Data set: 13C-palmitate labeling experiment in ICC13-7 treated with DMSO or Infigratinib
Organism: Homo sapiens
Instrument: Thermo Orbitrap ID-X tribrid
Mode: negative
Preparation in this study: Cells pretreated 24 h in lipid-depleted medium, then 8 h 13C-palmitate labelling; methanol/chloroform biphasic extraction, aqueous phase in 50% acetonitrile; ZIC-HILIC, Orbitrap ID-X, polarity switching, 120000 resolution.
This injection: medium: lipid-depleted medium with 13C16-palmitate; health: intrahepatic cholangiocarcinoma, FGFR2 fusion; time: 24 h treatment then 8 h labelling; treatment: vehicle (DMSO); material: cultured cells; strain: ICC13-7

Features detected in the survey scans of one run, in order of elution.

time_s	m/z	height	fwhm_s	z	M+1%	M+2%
228	115.004	4.7e5	4	1	4	-
228	134.895	2.9e5	6	-	-	-
228	115.040	2.7e5	7	-	-	-
228	157.123	2.1e5	4	-	-	-
228	110.976	2.1e5	4	-	-	-
228	141.924	1.5e5	9	-	-	-
228	117.929	1.3e5	5	-	-	-
229	194.906	1.5e5	9	-	-	-
229	101.061	1.3e5	18	-	-	-
230	115.004	5.6e5	9	-	-	-
230	180.058	5.0e5	12	-	-	-
230	141.924	1.6e5	9	-	-	-
232	76.970	1.6e6	9	-	-	-
232	289.102	5.9e5	39	-	-	-
232	110.976	5.4e5	11	-	-	-
232	85.030	3.1e5	22	1	5	-
232	129.056	2.8e5	9	-	-	-
232	157.077	1.9e5	17	-	-	-
232	145.051	1.3e5	9	-	-	-
232	116.928	1.0e6	7	-	-	-
234	211.061	2.9e5	11	-	-	-
234	167.071	2.3e5	8	1	10	-
234	333.091	2.2e5	46	-	-	-
234	161.914	1.3e5	24	-	-	-
235	178.051	8.7e5	6	-	-	-
236	182.013	1.3e6	14	-	-	-
237	121.029	1.3e6	5	-	-	-
237	116.929	8.6e5	5	-	-	-
237	182.013	5.1e5	9	-	-	-
237	134.895	1.9e5	5	-	-	-
237	110.976	1.7e5	5	-	-	-
237	129.056	1.5e5	5	-	-	-
237	147.066	1.1e5	9	-	-	-
238	76.970	1.6e6	9	-	-	-
238	119.071	2.9e5	7	-	-	-
238	180.058	2.2e5	9	-	-	-
238	157.077	1.5e5	9	-	-	-
239	178.051	6.8e5	11	-	-	-
239	110.976	5.6e5	9	-	-	-
239	115.004	3.4e5	24	-	-	-
239	141.924	2.1e5	14	-	-	-
239	194.906	1.7e5	9	-	-	-
241	157.124	3.0e5	6	-	-	-
241	115.004	2.9e5	9	-	-	-
241	129.056	2.8e5	11	-	-	-
241	219.107	2.5e5	18	1	5	-
241	145.051	1.5e5	9	-	-	-
243	134.895	4.5e5	12	-	-	-
243	157.123	2.9e5	6	-	-	-
243	161.914	1.8e5	7	-	-	-
243	99.926	1.2e5	142	-	-	-
244	121.029	7.4e5	7	-	-	-
244	116.929	6.3e5	5	-	-	-
244	115.040	5.9e5	12	-	-	-
244	127.076	2.2e5	26	-	-	-
244	176.043	9.8e4	5	-	-	-
246	103.040	2.1e5	12	-	-	-
246	180.058	1.2e5	7	-	-	-
246	182.013	1.7e5	9	-	-	-
246	172.062	1.5e5	31	-	-	-
246	117.056	1.2e5	7	-	-	-
248	182.013	5.3e5	5	-	-	-
248	110.976	5.0e5	12	-	-	-
248	204.070	4.9e5	28	-	-	-
248	281.099	2.3e5	41	1	11	-
248	157.077	1.3e5	9	-	-	-
248	192.067	1.3e5	13	-	-	-
250	178.051	4.2e5	14	-	-	-
250	85.030	3.5e5	14	-	-	-
250	87.045	3.3e5	48	-	-	-
250	147.066	1.5e5	14	1	8	-
250	115.076	1.4e5	34	-	-	-
250	193.054	1.2e5	30	-	-	-
251	134.895	4.8e5	29	-	-	-
251	119.071	2.1e5	19	-	-	-
251	103.040	2.1e5	5	-	-	-
251	161.914	1.9e5	12	-	-	-
251	114.934	1.1e5	7	-	-	-
251	176.043	1.1e5	9	1	6	2
253	157.123	3.0e5	16	-	-	-
253	129.056	2.7e5	15	-	-	-
253	126.905	2.4e5	30	-	-	-
253	145.051	1.6e5	14	-	-	-
253	123.989	1.5e5	35	-	-	-
253	198.036	1.0e5	15	-	-	-
253	146.966	9.6e4	5	-	-	-
253	127.076	2.7e5	21	-	-	-
255	87.009	3.7e5	32	-	-	-
255	234.081	2.2e5	23	1	14	-
255	176.043	1.3e5	9	1	19	1
256	115.040	9.6e5	9	-	-	-
257	194.906	1.7e5	16	-	-	-
257	147.066	1.6e5	11	-	-	-
258	175.043	8.2e5	9	-	-	-
258	115.040	5.7e5	14	-	-	-
258	146.028	2.5e5	11	-	-	-
258	117.056	2.4e5	14	-	-	-
260	121.029	5.8e5	5	-	-	-
260	236.087	1.3e5	23	-	-	-
260	136.892	1.2e5	34	-	-	-
262	115.040	1.4e6	5	-	-	-
262	121.029	4.2e5	12	-	-	-
262	145.051	1.3e5	5	-	-	-
262	188.093	1.2e5	33	1	14	-
262	193.053	1.1e5	5	-	-	-
262	143.108	1.1e5	91	-	-	-
262	182.013	9.8e4	14	-	-	-
264	115.040	1.4e6	9	-	-	-
265	115.040	1.2e6	7	-	-	-
265	175.043	1.2e6	5	-	-	-
265	161.914	3.7e5	4	-	-	-
265	146.966	1.2e5	7	-	-	-
265	131.071	9.8e4	20	-	-	-
266	85.030	4.4e5	18	-	-	-
266	157.123	2.1e5	5	-	-	-
266	94.981	1.3e5	14	-	-	-
266	166.018	1.2e5	16	-	-	-
269	76.970	1.4e6	37	-	-	-
269	87.009	9.1e5	7	-	-	-
269	157.123	2.5e5	7	-	-	-
269	126.905	1.3e5	16	-	-	-
269	312.172	9.9e4	68	-	-	-
269	134.047	6.7e5	16	1	5	-
269	190.054	3.5e5	11	-	-	-
269	117.929	2.7e5	25	-	-	-
269	141.924	1.8e5	5	-	-	-
269	186.114	1.6e5	15	1	14	-
269	194.906	1.5e5	9	-	-	-
269	146.966	1.4e5	5	-	-	-
269	145.087	1.0e5	40	1	10	-
271	161.914	4.8e5	9	-	-	-
271	127.076	1.3e5	9	-	-	-
271	147.066	1.1e5	11	-	-	-
271	176.043	1.0e5	14	-	-	-
272	115.040	1.6e6	9	-	-	-
272	175.043	1.2e6	4	-	-	-
272	121.029	2.4e5	4	-	-	-
272	134.895	2.0e5	11	-	-	-
273	117.929	2.0e5	5	-	-	-
274	190.054	2.9e5	8	1	8	-
274	146.966	1.5e5	5	-	-	-
275	134.047	5.8e5	5	-	-	-
275	71.050	1.0e5	34	-	-	-
276	175.043	1.1e6	5	-	-	-
276	116.929	9.1e5	8	-	-	-
278	87.009	1.2e6	14	-	-	-
278	134.047	4.3e5	10	-	-	-
278	190.054	3.2e5	18	1	5	4
278	176.043	1.1e5	14	1	8	5
278	94.981	1.1e5	7	-	-	-
278	103.040	3.6e5	12	-	-	-
278	121.029	2.0e5	9	-	-	-
280	73.030	1.4e5	36	-	-	-
280	194.906	1.3e5	18	-	-	-
281	175.043	1.3e6	5	-	-	-
281	161.914	5.6e5	5	-	-	-
281	134.895	3.3e5	18	-	-	-
282	103.040	3.9e5	23	-	-	-
282	117.929	2.0e5	16	-	-	-
283	161.914	4.7e5	5	-	-	-
283	141.924	1.8e5	18	-	-	-
284	87.009	1.3e6	16	-	-	-
284	89.024	4.1e5	18	-	-	-
285	161.914	6.5e5	7	-	-	-
287	115.040	1.7e6	5	-	-	-
289	193.054	1.3e5	34	-	-	-
290	146.966	2.3e5	14	-	-	-
290	121.029	1.6e5	9	-	-	-
291	161.914	6.5e5	9	-	-	-
292	134.895	3.4e5	9	-	-	-
293	76.970	1.2e6	9	-	-	-
293	146.966	1.9e5	5	-	-	-
293	123.989	1.6e5	6	-	-	-
293	274.060	1.1e5	45	1	9	-
294	115.040	1.7e6	5	-	-	-
294	194.906	1.3e5	7	-	-	-
296	123.989	1.3e5	11	-	-	-
296	117.929	2.4e5	14	-	-	-
298	87.009	8.8e5	11	-	-	-
299	175.043	1.3e6	5	-	-	-
300	73.030	5.1e5	16	1	4	-
301	115.040	1.4e6	5	-	-	-
301	116.929	1.4e6	5	-	-	-
301	132.012	1.5e5	7	1	4	-
301	127.076	1.2e5	5	-	-	-
302	134.895	4.6e5	11	-	-	-
302	111.020	3.5e5	6	-	-	-
302	96.977	1.1e5	119	-	-	-
302	213.078	1.0e5	9	-	-	-
305	103.040	5.5e5	15	-	-	-
305	157.123	2.2e5	25	-	-	-
305	233.046	1.1e5	190	-	-	-
305	157.051	3.0e5	13	-	-	-
305	145.051	2.1e5	9	-	-	-
305	132.012	2.0e5	7	1	3	-
305	141.924	1.9e5	16	-	-	-
305	178.051	1.8e5	5	-	-	-
305	193.054	1.7e5	11	-	-	-
305	176.043	1.4e5	18	1	20	-
307	76.970	1.7e6	22	-	-	-
